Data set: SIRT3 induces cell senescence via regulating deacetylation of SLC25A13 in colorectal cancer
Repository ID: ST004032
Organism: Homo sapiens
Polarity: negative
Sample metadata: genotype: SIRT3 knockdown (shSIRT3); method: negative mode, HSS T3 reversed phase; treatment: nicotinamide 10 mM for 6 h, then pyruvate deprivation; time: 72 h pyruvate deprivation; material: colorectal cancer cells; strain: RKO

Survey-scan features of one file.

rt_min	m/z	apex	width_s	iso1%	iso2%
13.24	228.0874	1.6e5	28	-	-
13.24	485.2797	1.6e5	13	-	-
13.24	169.0853	1.6e5	8	-	-
13.24	135.0487	1.5e5	25	-	-
13.25	253.2161	1.6e6	6	19	-
13.25	329.2473	1.1e6	4	-	-
13.25	337.2041	8.0e5	23	22	-
13.25	370.2945	4.0e5	6	-	-
13.25	115.9150	3.7e5	16	-	-
13.25	298.2012	3.6e5	6	-	-
13.25	299.2214	2.8e5	6	-	-
13.25	155.0345	2.2e5	16	-	-
13.25	281.0655	2.0e5	17	-	-
13.25	99.0432	1.8e5	20	-	-
13.25	189.0399	1.7e5	14	-	-
13.25	351.1467	1.7e5	5	-	-
13.27	203.0557	2.3e5	14	-	-
13.27	382.1437	2.0e5	6	-	-
13.27	173.1166	1.8e5	12	-	-
13.28	460.3088	3.1e5	7	-	-
13.28	196.0236	2.8e5	11	-	-
13.28	145.0852	1.6e5	8	-	-
13.33	107.0425	1.7e6	20	-	-
13.33	138.0290	3.1e5	22	-	-
13.33	252.0991	2.3e5	9	-	-
13.33	106.0429	1.8e5	9	-	-
13.35	131.0346	1.7e6	10	8	-
13.35	157.0503	1.1e6	51	-	-
13.35	134.0341	8.7e5	97	-	-
13.35	133.0501	8.6e5	82	-	-
13.35	92.0235	8.5e5	97	-	-
13.35	132.0548	8.1e5	50	-	-
13.35	147.0658	6.4e5	53	-	-
13.35	116.0235	5.2e5	51	-	-
13.35	642.3935	4.4e5	3	-	-
13.35	201.1116	3.9e5	5	-	-
13.35	358.2406	3.7e5	4	-	-
13.35	344.2694	3.1e5	5	-	-
13.35	91.0283	2.8e5	8	-	-
13.35	211.0722	2.5e5	5	-	-
